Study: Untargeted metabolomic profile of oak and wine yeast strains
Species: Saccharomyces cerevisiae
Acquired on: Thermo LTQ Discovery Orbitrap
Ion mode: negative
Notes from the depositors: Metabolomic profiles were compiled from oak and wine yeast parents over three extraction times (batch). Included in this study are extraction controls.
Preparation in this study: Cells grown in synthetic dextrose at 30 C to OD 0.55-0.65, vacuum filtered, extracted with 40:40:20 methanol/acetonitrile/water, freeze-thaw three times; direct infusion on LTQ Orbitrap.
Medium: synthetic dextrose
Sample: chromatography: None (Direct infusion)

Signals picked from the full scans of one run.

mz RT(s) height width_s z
314.980 13 1.4e5 10 -
303.952 13 9.0e4 5 -
280.986 13 5.9e4 3 -
335.079 13 5.7e4 5 -
205.053 13 5.7e4 16 -
241.218 13 4.2e4 10 -
96.961 13 6.3e6 2 -
146.046 13 1.6e6 6 1
145.062 13 1.2e6 13 -
132.031 13 4.3e5 5 -
102.056 13 4.1e5 12 -
131.083 13 3.6e5 14 -
277.033 13 3.3e5 5 -
174.089 13 2.7e5 11 -
134.917 13 1.6e5 10 -
168.028 13 1.3e5 9 -
206.938 13 9.8e4 8 -
326.110 13 7.9e4 3 -
187.043 13 7.8e4 3 -
228.920 13 7.0e4 7 -
376.945 13 6.1e4 8 -
194.947 13 5.5e4 12 -
302.968 13 4.0e4 5 -
275.125 13 3.8e4 5 -
367.106 14 1.7e6 3 1
292.822 14 7.9e4 5 -
344.033 14 6.8e4 7 -
183.018 14 6.8e4 8 -
139.008 14 5.1e4 3 -
188.057 14 5.0e4 4 -
138.988 14 3.5e4 4 -
309.191 14 3.0e4 3 -
366.109 14 3.9e5 4 -
184.002 14 1.6e5 6 -
247.064 14 1.6e5 3 -
307.085 14 1.1e5 3 -
153.017 14 5.9e4 5 -
174.078 14 4.6e4 6 -
356.892 14 3.4e4 5 -
201.039 14 2.7e4 4 -
325.126 15 2.4e5 4 1
154.063 15 8.2e4 6 -
276.848 15 7.2e4 6 -
336.962 15 7.0e4 7 -
215.033 15 5.9e4 4 -
195.878 15 5.2e4 3 -
173.094 15 4.4e4 6 -
361.008 15 4.4e4 4 -
285.271 15 3.4e4 5 -
299.202 15 3.3e4 3 -
94.981 15 1.8e6 4 -
359.120 15 3.0e5 5 -
104.036 15 5.4e4 10 -
354.152 15 4.3e4 5 -
161.046 16 1.8e5 14 -
283.030 16 1.1e5 6 -
230.904 16 2.5e4 5 -
179.057 16 9.3e5 8 1
76.970 16 8.4e5 7 -
156.991 16 8.7e4 6 -
141.017 16 7.7e4 6 -
167.044 16 6.3e4 7 -
485.769 16 4.5e4 5 -
174.909 16 4.2e4 2 -
216.956 16 3.7e4 7 -
221.013 16 2.5e4 5 -
216.124 17 4.2e4 7 -
368.819 17 3.1e4 4 -
251.098 17 5.1e4 12 -
268.860 17 5.0e4 6 -
330.864 18 4.9e4 10 -
252.886 18 5.1e4 7 -
94.981 19 3.0e6 10 -
238.860 19 6.3e4 11 -
158.971 19 5.6e4 8 -
195.087 19 4.4e4 23 -
256.855 19 4.3e4 5 -
274.868 19 3.6e4 2 -
680.373 19 3.6e4 6 -
290.842 19 3.2e4 6 -
321.211 19 2.8e4 3 -
236.862 20 2.2e5 10 -
157.064 20 1.5e5 19 -
281.108 20 1.2e5 6 -
222.886 20 1.1e5 3 -
57.035 20 1.0e5 21 -
320.844 20 8.6e4 10 -
147.068 20 4.1e4 12 -
129.093 20 3.3e4 4 -
262.878 20 2.9e4 2 -
230.950 20 5.7e4 18 -
336.818 20 4.5e4 5 -
145.099 21 3.8e4 13 -
252.961 21 3.5e4 5 -
485.775 22 4.9e4 11 -
399.878 22 3.3e4 4 -
294.897 22 2.2e4 8 -
358.800 23 6.1e4 11 -
399.866 23 3.1e4 5 -
220.888 23 6.7e5 20 -
116.960 23 1.6e5 19 -
276.854 23 1.5e5 7 -
159.007 23 1.2e5 19 -
198.906 23 6.8e4 16 -
382.819 23 5.2e4 19 -
211.061 23 5.0e4 12 -
323.190 23 3.7e4 6 -
173.105 24 1.4e5 20 -
270.849 24 8.4e4 11 -
348.826 24 3.9e4 9 -
298.865 24 2.8e4 5 -
154.916 25 5.1e4 14 -
699.517 25 4.1e4 11 -
78.967 25 3.6e4 6 -
439.274 25 2.7e4 4 -
354.832 25 5.7e4 21 -
308.928 25 5.6e4 18 -
188.903 26 4.4e4 13 -
262.878 27 4.6e4 19 -
256.873 27 3.2e4 5 -
160.950 27 2.1e5 16 -
254.875 27 1.5e5 22 -
318.901 27 7.6e4 13 -
196.939 27 3.1e4 7 -
302.927 28 1.3e5 21 -
376.814 28 2.8e4 5 -
342.826 29 1.6e5 18 -
248.870 30 2.8e4 4 -
235.041 31 4.0e4 13 -
132.937 31 3.9e4 13 -
145.105 31 2.7e4 9 -
304.870 32 9.4e4 19 -
317.024 32 3.1e4 5 -
211.914 32 2.7e4 5 -
199.171 33 2.9e4 2 -
279.003 33 2.2e4 4 -
485.776 33 4.6e4 2 -
195.889 34 3.9e4 9 -
66.085 35 2.6e4 2 -
179.057 35 4.2e4 4 -
328.850 35 3.4e4 6 -
94.981 36 2.9e6 6 -
145.099 36 3.4e4 14 -
299.202 36 3.3e4 6 -
356.905 36 2.8e4 3 -
783.537 37 3.8e4 5 -
79.958 38 3.3e4 3 -
680.415 38 4.3e4 5 -
316.730 38 3.1e4 4 -
234.932 39 2.9e4 6 -
485.789 39 4.5e4 7 -
199.171 39 3.9e4 5 -
308.928 39 3.5e4 3 -
274.868 40 3.0e4 5 -
279.164 40 3.2e4 4 -
101.061 41 2.6e4 4 -
252.886 42 2.7e4 2 -
